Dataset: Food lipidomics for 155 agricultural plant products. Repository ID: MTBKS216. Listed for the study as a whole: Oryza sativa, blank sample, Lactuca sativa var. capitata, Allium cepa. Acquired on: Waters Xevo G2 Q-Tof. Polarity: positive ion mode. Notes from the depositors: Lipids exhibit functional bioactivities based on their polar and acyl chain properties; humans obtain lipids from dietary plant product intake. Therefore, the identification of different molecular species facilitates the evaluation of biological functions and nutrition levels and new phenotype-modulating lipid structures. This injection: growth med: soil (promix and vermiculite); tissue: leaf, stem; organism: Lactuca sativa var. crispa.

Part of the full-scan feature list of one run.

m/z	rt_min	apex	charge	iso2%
190.102	0.26	3.3e2	-	-
193.084	0.26	3.2e2	-	-
565.180	0.26	3.1e2	-	-
163.059	0.26	1.1e3	-	-
195.121	0.26	1.1e3	-	-
138.053	0.26	6.7e2	-	-
233.079	0.26	6.2e2	-	-
139.082	0.26	5.2e2	-	-
185.080	0.26	3.9e2	-	-
217.105	0.26	3.6e2	-	-
173.070	0.26	3.4e2	-	-
601.208	0.27	1.2e3	-	-
155.155	0.27	8.7e2	-	-
111.054	0.27	6.5e2	-	-
198.096	0.27	5.8e2	-	-
170.067	0.27	5.7e2	-	-
132.103	0.27	5.4e2	-	-
140.068	0.27	5.2e2	-	-
241.082	0.27	4.9e2	-	-
129.051	0.27	4.5e2	-	-
153.090	0.27	3.8e2	-	-
172.141	0.27	3.3e2	-	-
129.100	0.27	3.0e2	-	-
325.119	0.27	2.9e2	-	-
307.077	0.27	5.9e2	-	-
189.055	0.27	4.3e2	-	-
289.032	0.27	4.2e2	-	-
283.177	0.27	2.9e2	-	-
156.041	0.27	1.3e3	-	-
233.070	0.27	8.4e2	-	-
221.022	0.27	6.0e2	-	-
170.078	0.27	5.8e2	-	-
182.188	0.27	5.2e2	-	-
319.043	0.27	4.9e2	-	-
263.009	0.27	4.8e2	-	-
151.096	0.27	4.8e2	-	-
130.157	0.27	4.4e2	-	-
166.084	0.27	4.2e2	-	-
335.108	0.27	3.5e2	-	-
427.184	0.27	2.9e2	-	-
301.101	0.27	2.9e2	-	-
259.020	0.28	1.7e3	-	-
135.101	0.28	1.7e3	-	-
157.083	0.28	1.1e3	-	-
259.092	0.28	7.4e2	-	-
173.080	0.28	4.0e2	-	-
235.154	0.28	3.6e2	-	-
155.150	0.28	1.1e3	-	-
411.106	0.28	9.2e2	-	-
357.144	0.28	6.6e2	-	-
500.153	0.28	6.2e2	-	-
279.083	0.28	5.3e2	-	-
200.074	0.28	3.4e2	-	-
371.136	0.28	2.9e2	-	-
425.155	0.29	1.5e3	-	-
289.084	0.29	8.4e2	-	-
243.048	0.29	8.2e2	-	-
293.047	0.29	7.2e2	-	-
327.201	0.29	6.0e2	-	-
279.116	0.29	4.1e2	-	-
239.093	0.29	4.0e2	-	-
183.099	0.29	3.5e2	-	-
209.081	0.29	3.3e2	-	-
211.097	0.29	3.2e2	-	-
169.051	0.29	2.9e2	-	-
409.163	0.30	1.5e3	1	-
243.044	0.30	8.8e2	-	-
383.080	0.30	7.4e2	-	-
490.208	0.30	5.2e2	-	-
265.141	0.30	4.7e2	-	-
487.090	0.30	3.3e2	-	-
150.054	0.30	3.0e2	-	-
189.038	0.31	1.0e3	-	-
305.062	0.31	1.0e3	-	-
429.168	0.31	4.8e2	-	-
153.088	0.31	4.7e2	-	-
358.150	0.31	4.0e2	-	-
208.131	0.31	3.8e2	-	-
171.101	0.31	3.2e2	-	-
167.077	0.31	2.8e2	-	-
217.071	0.32	1.1e3	-	-
393.180	0.32	6.5e2	-	-
191.143	0.32	5.9e2	-	-
247.043	0.32	5.4e2	-	-
411.197	0.32	5.3e2	-	-
451.169	0.32	4.8e2	-	-
489.213	0.32	4.7e2	-	-
225.110	0.32	4.5e2	-	-
123.079	0.32	4.0e2	-	-
169.122	0.32	3.9e2	-	-
552.230	0.32	3.9e2	-	-
285.128	0.32	3.7e2	-	-
643.266	0.32	3.7e2	-	-
141.090	0.32	3.5e2	-	-
170.122	0.32	3.2e2	-	-
117.091	0.32	3.1e2	-	-
605.163	0.32	9.3e2	-	-
289.089	0.32	9.0e2	-	-
197.122	0.32	7.7e2	-	-
444.199	0.32	7.4e2	-	-
